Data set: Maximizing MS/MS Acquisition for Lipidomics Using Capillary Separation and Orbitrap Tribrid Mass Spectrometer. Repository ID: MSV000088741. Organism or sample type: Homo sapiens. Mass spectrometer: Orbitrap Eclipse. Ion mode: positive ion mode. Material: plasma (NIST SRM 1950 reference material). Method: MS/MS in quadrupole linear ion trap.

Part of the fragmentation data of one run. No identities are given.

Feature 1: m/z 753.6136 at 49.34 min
570.526 (rel. 53)
535.788 (rel. 21)
423.194 (rel. 21)
185.981 (rel. 112)
184.976 (rel. 357)
184.131 (rel. 999)
86.960 (rel. 21)

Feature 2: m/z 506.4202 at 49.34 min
447.073 (rel. 23)
420.115 (rel. 23)
418.664 (rel. 21)
417.992 (rel. 30)
412.734 (rel. 34)
404.149 (rel. 34)
352.985 (rel. 24)
330.312 (rel. 44)
303.263 (rel. 24)
300.870 (rel. 35)
150.933 (rel. 26)
148.899 (rel. 23)
102.084 (rel. 217)
99.987 (rel. 21)
88.115 (rel. 999)
80.957 (rel. 31)
72.968 (rel. 22)
66.970 (rel. 22)

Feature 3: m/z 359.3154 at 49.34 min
341.406 (rel. 28)
341.000 (rel. 35)
270.108 (rel. 150)
226.170 (rel. 34)
177.161 (rel. 33)
123.017 (rel. 26)
100.063 (rel. 344)
99.003 (rel. 999)
97.063 (rel. 33)
91.030 (rel. 25)
80.972 (rel. 37)
72.954 (rel. 30)
71.058 (rel. 39)
56.968 (rel. 50)
54.938 (rel. 53)

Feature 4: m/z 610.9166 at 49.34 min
532.795 (rel. 72)
513.272 (rel. 87)
510.828 (rel. 116)
489.925 (rel. 79)
483.998 (rel. 143)
472.967 (rel. 112)
468.860 (rel. 199)
468.256 (rel. 67)
426.428 (rel. 82)
420.139 (rel. 219)
418.983 (rel. 71)
416.065 (rel. 152)
415.691 (rel. 87)
414.881 (rel. 103)
401.046 (rel. 91)
400.010 (rel. 232)
398.078 (rel. 153)
384.780 (rel. 201)
356.375 (rel. 753)
355.959 (rel. 957)
355.144 (rel. 999)
311.267 (rel. 76)
300.139 (rel. 132)
299.741 (rel. 100)
299.012 (rel. 448)
286.032 (rel. 228)
285.101 (rel. 307)
240.160 (rel. 163)
239.739 (rel. 101)
239.256 (rel. 185)
238.951 (rel. 133)
222.244 (rel. 165)
221.118 (rel. 241)
149.037 (rel. 175)
102.060 (rel. 85)
90.969 (rel. 129)

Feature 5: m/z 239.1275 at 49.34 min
221.071 (rel. 999)
211.271 (rel. 60)
196.992 (rel. 71)
193.184 (rel. 67)
181.014 (rel. 63)
169.205 (rel. 93)
165.046 (rel. 75)
162.994 (rel. 129)
161.019 (rel. 144)
155.024 (rel. 82)
152.096 (rel. 63)
151.033 (rel. 59)
148.993 (rel. 80)
146.991 (rel. 64)
142.981 (rel. 74)
133.010 (rel. 137)
122.942 (rel. 74)
119.017 (rel. 91)
111.092 (rel. 113)
109.077 (rel. 170)
107.034 (rel. 74)
105.074 (rel. 302)
102.127 (rel. 814)
99.124 (rel. 61)
95.101 (rel. 123)
91.010 (rel. 780)
89.018 (rel. 451)
83.067 (rel. 76)
81.031 (rel. 121)
72.967 (rel. 443)
71.064 (rel. 49)
69.036 (rel. 120)
59.946 (rel. 82)
58.918 (rel. 82)
57.015 (rel. 231)
55.047 (rel. 73)

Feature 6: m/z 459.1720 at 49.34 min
386.315 (rel. 92)
383.306 (rel. 305)
370.046 (rel. 83)
358.948 (rel. 95)
356.052 (rel. 120)
343.129 (rel. 79)
334.221 (rel. 69)
310.108 (rel. 84)
300.340 (rel. 137)
299.912 (rel. 644)
299.109 (rel. 254)
298.724 (rel. 112)
296.371 (rel. 124)
296.023 (rel. 351)
283.953 (rel. 74)
282.040 (rel. 120)
281.200 (rel. 83)
267.296 (rel. 93)
240.168 (rel. 357)
239.857 (rel. 410)
239.116 (rel. 999)
227.906 (rel. 145)
226.795 (rel. 135)
226.038 (rel. 957)
225.039 (rel. 879)
222.167 (rel. 505)
221.050 (rel. 247)
168.159 (rel. 259)
167.016 (rel. 723)
159.111 (rel. 306)
150.140 (rel. 170)
149.043 (rel. 603)
102.124 (rel. 132)
90.865 (rel. 199)
88.067 (rel. 94)
72.959 (rel. 341)

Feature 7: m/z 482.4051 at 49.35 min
464.762 (rel. 82)
464.229 (rel. 140)
447.208 (rel. 156)
428.339 (rel. 67)
423.087 (rel. 86)
422.328 (rel. 134)
413.206 (rel. 96)
399.406 (rel. 139)
375.796 (rel. 138)
370.787 (rel. 302)
356.677 (rel. 169)
354.793 (rel. 128)
341.250 (rel. 64)
333.361 (rel. 73)
316.192 (rel. 84)
314.965 (rel. 83)
291.039 (rel. 64)
283.098 (rel. 999)
254.887 (rel. 89)
252.074 (rel. 91)
239.117 (rel. 194)
205.008 (rel. 106)
188.958 (rel. 81)
184.214 (rel. 177)
177.021 (rel. 302)
173.943 (rel. 130)
151.152 (rel. 144)
149.907 (rel. 67)
142.115 (rel. 506)
133.125 (rel. 603)
101.047 (rel. 104)
96.114 (rel. 64)
89.057 (rel. 588)
87.994 (rel. 171)
85.110 (rel. 73)
73.938 (rel. 118)

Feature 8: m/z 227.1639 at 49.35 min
83.041 (rel. 483)
73.021 (rel. 189)
55.004 (rel. 999)

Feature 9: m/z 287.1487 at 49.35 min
273.199 (rel. 44)
271.184 (rel. 43)
269.130 (rel. 124)
259.067 (rel. 63)
231.133 (rel. 34)
203.119 (rel. 81)
196.033 (rel. 41)
195.143 (rel. 48)
190.978 (rel. 54)
180.971 (rel. 39)
175.213 (rel. 33)
160.923 (rel. 89)
143.107 (rel. 43)
135.060 (rel. 33)
133.100 (rel. 37)
124.912 (rel. 52)
123.136 (rel. 86)
121.041 (rel. 65)
119.025 (rel. 74)
117.031 (rel. 74)
111.103 (rel. 247)
105.120 (rel. 34)
99.103 (rel. 999)
95.096 (rel. 72)
93.091 (rel. 38)
90.987 (rel. 31)
84.992 (rel. 90)
83.065 (rel. 45)
81.067 (rel. 66)
72.959 (rel. 109)
71.022 (rel. 44)
69.016 (rel. 258)
64.933 (rel. 69)
62.896 (rel. 54)
56.957 (rel. 135)
54.975 (rel. 231)

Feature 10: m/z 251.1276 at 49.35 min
233.062 (rel. 114)
205.114 (rel. 36)
195.171 (rel. 31)
191.009 (rel. 39)
176.866 (rel. 21)
175.128 (rel. 32)
152.943 (rel. 94)
152.008 (rel. 39)
149.058 (rel. 256)
134.973 (rel. 44)
133.094 (rel. 31)
123.050 (rel. 24)
121.071 (rel. 21)
119.988 (rel. 78)
117.124 (rel. 37)
109.090 (rel. 50)
98.971 (rel. 266)
97.035 (rel. 24)
94.994 (rel. 100)
83.110 (rel. 22)
80.965 (rel. 25)
77.012 (rel. 32)
69.089 (rel. 27)
59.016 (rel. 999)
56.928 (rel. 123)

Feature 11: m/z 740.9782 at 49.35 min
740.989 (rel. 310)
719.611 (rel. 215)
666.260 (rel. 170)
617.999 (rel. 999)
617.595 (rel. 112)
616.881 (rel. 172)
592.921 (rel. 118)
589.122 (rel. 90)
575.889 (rel. 132)
567.870 (rel. 159)
554.092 (rel. 111)
536.396 (rel. 125)
535.965 (rel. 995)
532.460 (rel. 91)
520.898 (rel. 92)
509.489 (rel. 160)
509.093 (rel. 587)
508.696 (rel. 281)
506.073 (rel. 87)
495.338 (rel. 117)
493.768 (rel. 264)
485.357 (rel. 109)
481.402 (rel. 90)
480.729 (rel. 136)
466.824 (rel. 255)
465.458 (rel. 95)
451.800 (rel. 453)
415.088 (rel. 143)
410.019 (rel. 145)
396.780 (rel. 193)
384.871 (rel. 83)
239.041 (rel. 131)
184.940 (rel. 192)
184.036 (rel. 376)
94.963 (rel. 148)
85.970 (rel. 97)

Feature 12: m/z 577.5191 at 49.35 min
535.856 (rel. 169)
517.402 (rel. 91)
427.370 (rel. 98)
419.157 (rel. 75)
388.136 (rel. 61)
359.170 (rel. 104)
357.843 (rel. 69)
355.380 (rel. 115)
313.013 (rel. 99)
269.215 (rel. 99)
263.065 (rel. 98)
255.261 (rel. 67)
252.845 (rel. 101)
239.165 (rel. 391)
199.099 (rel. 75)
162.975 (rel. 171)
151.025 (rel. 77)
149.123 (rel. 212)
145.038 (rel. 112)
135.051 (rel. 344)
124.997 (rel. 109)
123.092 (rel. 568)
121.077 (rel. 215)
109.119 (rel. 692)
102.871 (rel. 109)
99.085 (rel. 79)
97.042 (rel. 473)
95.083 (rel. 999)
88.123 (rel. 157)
85.049 (rel. 251)
83.054 (rel. 397)
81.024 (rel. 437)
78.955 (rel. 87)
71.070 (rel. 576)
68.993 (rel. 354)
66.990 (rel. 129)

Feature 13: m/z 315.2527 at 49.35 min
242.950 (rel. 56)
227.076 (rel. 157)
226.080 (rel. 301)
224.997 (rel. 115)
203.087 (rel. 879)
185.027 (rel. 264)
173.066 (rel. 45)
167.076 (rel. 43)
159.093 (rel. 75)
150.948 (rel. 98)
149.887 (rel. 121)
148.997 (rel. 493)
139.076 (rel. 999)
133.137 (rel. 46)
129.108 (rel. 48)
121.119 (rel. 421)
111.095 (rel. 102)
107.050 (rel. 40)
105.037 (rel. 65)
97.020 (rel. 190)
95.083 (rel. 136)
93.088 (rel. 154)
92.042 (rel. 276)
91.067 (rel. 341)
88.000 (rel. 40)
85.008 (rel. 46)
83.111 (rel. 46)
82.054 (rel. 58)
81.032 (rel. 290)
73.046 (rel. 60)
71.072 (rel. 241)
68.948 (rel. 99)
67.069 (rel. 67)
56.970 (rel. 330)
55.993 (rel. 89)
54.951 (rel. 372)

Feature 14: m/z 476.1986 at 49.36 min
461.065 (rel. 171)
436.967 (rel. 179)
412.209 (rel. 393)
381.090 (rel. 188)
372.394 (rel. 320)
372.009 (rel. 354)
370.140 (rel. 201)
302.059 (rel. 378)
301.034 (rel. 386)
299.959 (rel. 355)
298.267 (rel. 411)
297.915 (rel. 319)
297.050 (rel. 226)
295.926 (rel. 375)
284.085 (rel. 179)
282.980 (rel. 269)
242.191 (rel. 281)
241.861 (rel. 286)
241.037 (rel. 369)
239.928 (rel. 274)
239.234 (rel. 283)
238.924 (rel. 324)
226.973 (rel. 316)
226.034 (rel. 313)
225.205 (rel. 278)
224.160 (rel. 348)
222.984 (rel. 198)
222.033 (rel. 311)
221.090 (rel. 325)
179.005 (rel. 165)
166.954 (rel. 494)
142.071 (rel. 576)
123.057 (rel. 243)
102.060 (rel. 192)
89.077 (rel. 249)
88.059 (rel. 999)

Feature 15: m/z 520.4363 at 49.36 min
502.253 (rel. 114)
497.711 (rel. 52)
491.051 (rel. 77)
485.551 (rel. 62)
485.081 (rel. 107)
484.319 (rel. 44)
429.269 (rel. 55)
383.350 (rel. 115)
365.401 (rel. 65)
361.821 (rel. 47)
350.035 (rel. 44)
345.895 (rel. 74)
301.214 (rel. 46)
300.138 (rel. 339)
298.924 (rel. 98)
282.095 (rel. 159)
281.118 (rel. 80)
270.940 (rel. 47)
264.236 (rel. 276)
238.940 (rel. 77)
225.042 (rel. 58)
222.946 (rel. 87)
220.989 (rel. 48)
214.126 (rel. 45)
183.989 (rel. 999)
158.861 (rel. 49)
153.058 (rel. 73)
150.005 (rel. 68)
143.081 (rel. 69)
125.114 (rel. 53)
104.064 (rel. 658)
85.099 (rel. 92)
82.954 (rel. 47)
73.912 (rel. 67)
68.991 (rel. 56)
59.993 (rel. 55)

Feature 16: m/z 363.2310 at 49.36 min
346.068 (rel. 21)
345.228 (rel. 48)
307.142 (rel. 70)
303.251 (rel. 49)
285.172 (rel. 31)
281.089 (rel. 21)
251.024 (rel. 240)
243.013 (rel. 29)
218.055 (rel. 25)
217.078 (rel. 25)
195.045 (rel. 119)
166.041 (rel. 35)
148.965 (rel. 999)
134.962 (rel. 41)
123.114 (rel. 48)
120.956 (rel. 45)
95.100 (rel. 57)
88.993 (rel. 35)
88.078 (rel. 50)
70.959 (rel. 45)
68.907 (rel. 34)
59.978 (rel. 39)
56.981 (rel. 426)

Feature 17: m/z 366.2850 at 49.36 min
349.258 (rel. 124)
348.347 (rel. 198)
331.174 (rel. 130)
320.152 (rel. 124)
288.923 (rel. 50)
275.094 (rel. 49)
252.026 (rel. 55)
238.189 (rel. 76)
221.867 (rel. 63)
211.998 (rel. 60)
201.950 (rel. 76)
179.113 (rel. 87)
174.846 (rel. 72)
173.011 (rel. 55)
165.156 (rel. 71)
149.070 (rel. 187)
137.915 (rel. 55)
128.002 (rel. 76)
124.940 (rel. 73)
123.155 (rel. 161)
120.944 (rel. 67)
115.138 (rel. 54)
110.852 (rel. 96)
101.940 (rel. 254)
101.049 (rel. 504)
97.047 (rel. 118)
95.097 (rel. 57)
88.097 (rel. 999)
85.095 (rel. 85)
83.027 (rel. 144)
80.943 (rel. 97)
74.056 (rel. 48)
71.056 (rel. 90)
69.031 (rel. 100)
67.001 (rel. 52)
56.965 (rel. 528)

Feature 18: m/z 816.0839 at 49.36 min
797.640 (rel. 112)
756.245 (rel. 67)
649.921 (rel. 65)
648.132 (rel. 34)
591.486 (rel. 53)
588.267 (rel. 40)
583.149 (rel. 81)
582.739 (rel. 55)
568.558 (rel. 70)
551.956 (rel. 80)
551.103 (rel. 139)
549.945 (rel. 43)
546.273 (rel. 72)
542.864 (rel. 60)
536.602 (rel. 34)
532.020 (rel. 35)
524.038 (rel. 54)
523.682 (rel. 90)
508.853 (rel. 69)
461.769 (rel. 34)
451.704 (rel. 52)
443.779 (rel. 38)
440.222 (rel. 74)
436.798 (rel. 40)
435.813 (rel. 40)
425.086 (rel. 120)
383.932 (rel. 37)
383.215 (rel. 39)
382.888 (rel. 88)
381.712 (rel. 53)
373.891 (rel. 44)
197.104 (rel. 40)
184.869 (rel. 91)
184.084 (rel. 999)
124.898 (rel. 40)
71.099 (rel. 37)

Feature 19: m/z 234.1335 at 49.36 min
219.212 (rel. 32)
218.072 (rel. 34)
217.091 (rel. 59)
179.076 (rel. 999)
175.027 (rel. 35)
163.133 (rel. 24)
160.946 (rel. 26)
159.135 (rel. 26)
156.024 (rel. 30)
146.993 (rel. 21)
137.097 (rel. 35)
132.943 (rel. 31)
123.038 (rel. 80)
119.159 (rel. 27)
118.121 (rel. 84)
109.023 (rel. 41)
100.968 (rel. 71)
95.077 (rel. 85)
83.077 (rel. 21)
81.024 (rel. 24)
59.013 (rel. 23)
57.009 (rel. 932)
54.954 (rel. 26)

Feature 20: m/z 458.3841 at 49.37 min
443.924 (rel. 70)
439.978 (rel. 68)
416.153 (rel. 134)
398.248 (rel. 145)
384.002 (rel. 66)
361.050 (rel. 69)
358.695 (rel. 357)
357.142 (rel. 93)
356.018 (rel. 99)
352.343 (rel. 128)
339.239 (rel. 71)
317.159 (rel. 96)
315.146 (rel. 136)
308.254 (rel. 461)
307.286 (rel. 80)
305.876 (rel. 71)
298.839 (rel. 84)
279.156 (rel. 196)
249.927 (rel. 72)
233.248 (rel. 154)
203.051 (rel. 434)
200.126 (rel. 95)
199.144 (rel. 325)
185.070 (rel. 66)
181.016 (rel. 128)
177.147 (rel. 98)
153.185 (rel. 186)
142.919 (rel. 199)
127.059 (rel. 999)
123.085 (rel. 233)
109.038 (rel. 420)
95.063 (rel. 77)
85.095 (rel. 156)
83.093 (rel. 166)
73.885 (rel. 135)
70.979 (rel. 139)

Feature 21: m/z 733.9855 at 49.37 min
716.056 (rel. 220)
663.130 (rel. 449)
631.438 (rel. 191)
621.553 (rel. 205)
605.850 (rel. 512)
602.938 (rel. 330)
598.785 (rel. 303)
578.902 (rel. 894)
564.130 (rel. 276)
549.912 (rel. 611)
542.842 (rel. 999)
537.904 (rel. 191)
535.814 (rel. 211)
526.671 (rel. 211)
525.835 (rel. 576)
511.127 (rel. 499)
510.676 (rel. 624)
507.822 (rel. 299)
484.758 (rel. 197)
484.018 (rel. 234)
481.090 (rel. 186)
478.989 (rel. 224)
477.493 (rel. 296)
468.964 (rel. 351)
465.764 (rel. 184)
442.804 (rel. 266)
426.810 (rel. 699)
386.740 (rel. 265)
384.748 (rel. 743)
355.675 (rel. 365)
353.969 (rel. 217)
303.195 (rel. 205)
285.087 (rel. 196)
184.072 (rel. 845)
88.100 (rel. 683)
69.948 (rel. 198)

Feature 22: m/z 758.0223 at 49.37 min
584.928 (rel. 43)
568.929 (rel. 37)
558.053 (rel. 41)
552.882 (rel. 266)
525.942 (rel. 131)
524.932 (rel. 32)
511.004 (rel. 89)
503.055 (rel. 52)
484.782 (rel. 57)
483.936 (rel. 37)
483.545 (rel. 26)
468.961 (rel. 49)
467.908 (rel. 38)
443.055 (rel. 60)
441.893 (rel. 28)
433.199 (rel. 30)
429.208 (rel. 86)
426.817 (rel. 46)
425.739 (rel. 42)
415.019 (rel. 185)
400.762 (rel. 55)
399.831 (rel. 33)
384.862 (rel. 163)
359.038 (rel. 212)
356.701 (rel. 123)
355.079 (rel. 93)
341.072 (rel. 61)
299.032 (rel. 457)
281.093 (rel. 77)
238.988 (rel. 54)
225.055 (rel. 91)
220.945 (rel. 46)
184.062 (rel. 999)
148.996 (rel. 76)
86.072 (rel. 56)
72.968 (rel. 59)

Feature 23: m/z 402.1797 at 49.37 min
385.072 (rel. 49)
315.268 (rel. 23)
314.140 (rel. 133)
313.273 (rel. 47)
312.956 (rel. 25)
300.134 (rel. 194)
299.673 (rel. 37)
299.175 (rel. 83)
296.120 (rel. 544)
295.088 (rel. 175)
283.037 (rel. 23)
282.046 (rel. 39)
240.022 (rel. 421)
239.055 (rel. 221)
228.953 (rel. 27)
227.972 (rel. 84)
227.020 (rel. 60)
225.978 (rel. 687)
225.044 (rel. 610)
222.084 (rel. 280)
221.045 (rel. 243)
185.207 (rel. 76)
184.868 (rel. 64)
171.216 (rel. 187)
167.997 (rel. 62)
167.000 (rel. 160)
150.014 (rel. 113)
148.912 (rel. 174)
139.016 (rel. 29)
129.088 (rel. 65)
100.070 (rel. 365)
98.991 (rel. 999)
91.109 (rel. 49)
74.010 (rel. 26)
72.908 (rel. 80)
54.946 (rel. 28)

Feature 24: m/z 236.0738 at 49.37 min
219.074 (rel. 999)
218.236 (rel. 123)
207.942 (rel. 87)
203.038 (rel. 39)
180.012 (rel. 321)
179.052 (rel. 169)
178.071 (rel. 28)
177.050 (rel. 26)
174.925 (rel. 33)
171.024 (rel. 94)
165.140 (rel. 26)
160.147 (rel. 60)
158.896 (rel. 69)
152.201 (rel. 29)
148.029 (rel. 32)
140.894 (rel. 540)
138.160 (rel. 26)
136.973 (rel. 27)
135.977 (rel. 41)
135.126 (rel. 38)
134.081 (rel. 66)
132.821 (rel. 61)
130.954 (rel. 39)
122.949 (rel. 89)
105.002 (rel. 139)
103.981 (rel. 126)
96.035 (rel. 113)
95.043 (rel. 440)
80.969 (rel. 75)
77.010 (rel. 62)
58.978 (rel. 107)
57.919 (rel. 157)
56.950 (rel. 777)
55.920 (rel. 63)
55.048 (rel. 35)
44.920 (rel. 116)

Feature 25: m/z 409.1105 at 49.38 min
398.453 (rel. 23)
381.187 (rel. 22)
372.967 (rel. 39)
362.975 (rel. 28)
356.438 (rel. 21)
355.783 (rel. 58)
353.177 (rel. 22)
348.954 (rel. 85)
297.305 (rel. 20)
289.181 (rel. 47)
271.028 (rel. 702)
246.825 (rel. 48)
230.780 (rel. 69)
228.946 (rel. 999)
210.905 (rel. 22)
197.150 (rel. 27)
123.049 (rel. 38)
109.112 (rel. 27)
105.034 (rel. 22)
102.063 (rel. 39)
101.042 (rel. 42)
88.058 (rel. 27)
70.975 (rel. 27)
58.998 (rel. 34)
56.956 (rel. 48)

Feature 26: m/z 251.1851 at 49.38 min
235.049 (rel. 771)
234.151 (rel. 654)
225.952 (rel. 75)
224.108 (rel. 318)
222.039 (rel. 71)
219.990 (rel. 88)
209.842 (rel. 98)
208.866 (rel. 87)
207.972 (rel. 103)
206.128 (rel. 212)
196.165 (rel. 807)
192.157 (rel. 179)
188.160 (rel. 114)
177.920 (rel. 112)
174.835 (rel. 75)
169.929 (rel. 115)
165.962 (rel. 106)
164.199 (rel. 240)
153.970 (rel. 112)
150.885 (rel. 72)
150.129 (rel. 196)
149.011 (rel. 216)
136.115 (rel. 84)
133.869 (rel. 77)
121.109 (rel. 79)
115.071 (rel. 117)
108.970 (rel. 79)
107.040 (rel. 86)
102.878 (rel. 69)
100.957 (rel. 351)
96.932 (rel. 92)
89.012 (rel. 89)
81.030 (rel. 107)
60.014 (rel. 491)
58.966 (rel. 999)
56.983 (rel. 802)

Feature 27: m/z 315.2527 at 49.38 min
280.904 (rel. 227)
274.322 (rel. 251)
260.018 (rel. 284)
253.043 (rel. 256)
228.870 (rel. 218)
227.072 (rel. 731)
225.211 (rel. 638)
215.953 (rel. 481)
214.178 (rel. 219)
204.192 (rel. 387)
203.041 (rel. 532)
198.027 (rel. 337)
186.166 (rel. 713)
185.090 (rel. 222)
165.029 (rel. 343)
157.951 (rel. 257)
149.956 (rel. 417)
148.992 (rel. 547)
140.016 (rel. 999)
139.098 (rel. 793)
123.013 (rel. 649)
122.064 (rel. 332)
121.119 (rel. 589)
119.103 (rel. 433)
112.029 (rel. 344)
111.048 (rel. 277)
102.079 (rel. 602)
98.894 (rel. 388)
91.962 (rel. 713)
90.985 (rel. 525)
84.967 (rel. 228)
83.018 (rel. 379)
81.026 (rel. 713)
72.006 (rel. 279)
70.993 (rel. 469)
56.938 (rel. 989)

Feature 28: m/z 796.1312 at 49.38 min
758.742 (rel. 118)
731.289 (rel. 81)
721.493 (rel. 91)
665.054 (rel. 61)
661.690 (rel. 55)
658.338 (rel. 101)
636.102 (rel. 51)
605.181 (rel. 75)
589.290 (rel. 50)
587.898 (rel. 164)
586.922 (rel. 46)
582.607 (rel. 65)
579.230 (rel. 67)
557.757 (rel. 94)
556.386 (rel. 109)
555.911 (rel. 133)
555.044 (rel. 94)
527.754 (rel. 48)
527.165 (rel. 64)
513.987 (rel. 58)
512.804 (rel. 165)
471.843 (rel. 165)
459.543 (rel. 62)
458.897 (rel. 141)
442.430 (rel. 62)
429.027 (rel. 67)
402.950 (rel. 66)
386.859 (rel. 63)
289.139 (rel. 75)
189.227 (rel. 60)
183.990 (rel. 309)
182.081 (rel. 59)
177.027 (rel. 54)
103.094 (rel. 366)
102.119 (rel. 999)
94.938 (rel. 55)

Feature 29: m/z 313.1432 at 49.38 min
297.036 (rel. 69)
272.842 (rel. 61)
269.042 (rel. 60)
227.098 (rel. 63)
226.777 (rel. 125)
226.043 (rel. 512)
224.959 (rel. 138)
203.074 (rel. 834)
187.205 (rel. 129)
185.164 (rel. 226)
171.091 (rel. 52)
167.096 (rel. 59)
159.111 (rel. 112)
157.100 (rel. 57)
150.989 (rel. 149)
149.905 (rel. 113)
149.085 (rel. 509)
139.115 (rel. 999)
121.093 (rel. 456)
111.122 (rel. 174)
109.110 (rel. 58)
101.065 (rel. 55)
95.128 (rel. 120)
93.014 (rel. 154)
92.015 (rel. 388)
91.019 (rel. 525)
85.103 (rel. 66)
83.038 (rel. 56)
82.088 (rel. 137)
80.989 (rel. 406)
79.041 (rel. 88)
71.015 (rel. 283)
68.978 (rel. 165)
56.953 (rel. 502)
55.994 (rel. 141)
54.897 (rel. 541)

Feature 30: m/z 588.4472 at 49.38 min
570.464 (rel. 225)
567.463 (rel. 68)
553.552 (rel. 99)
528.953 (rel. 86)
526.387 (rel. 86)
523.556 (rel. 40)
507.236 (rel. 86)
498.020 (rel. 33)
497.111 (rel. 35)
485.128 (rel. 39)
476.254 (rel. 65)
474.545 (rel. 37)
425.466 (rel. 37)
407.099 (rel. 44)
406.165 (rel. 36)
400.444 (rel. 55)
381.073 (rel. 41)
356.676 (rel. 115)
347.214 (rel. 40)
337.145 (rel. 45)
322.256 (rel. 32)
318.326 (rel. 46)
314.982 (rel. 54)
280.989 (rel. 36)
234.991 (rel. 61)
203.203 (rel. 60)
152.927 (rel. 41)
116.846 (rel. 34)
111.089 (rel. 34)
103.127 (rel. 103)
100.957 (rel. 50)
92.880 (rel. 35)
88.027 (rel. 999)
81.078 (rel. 129)
73.924 (rel. 61)
69.024 (rel. 33)
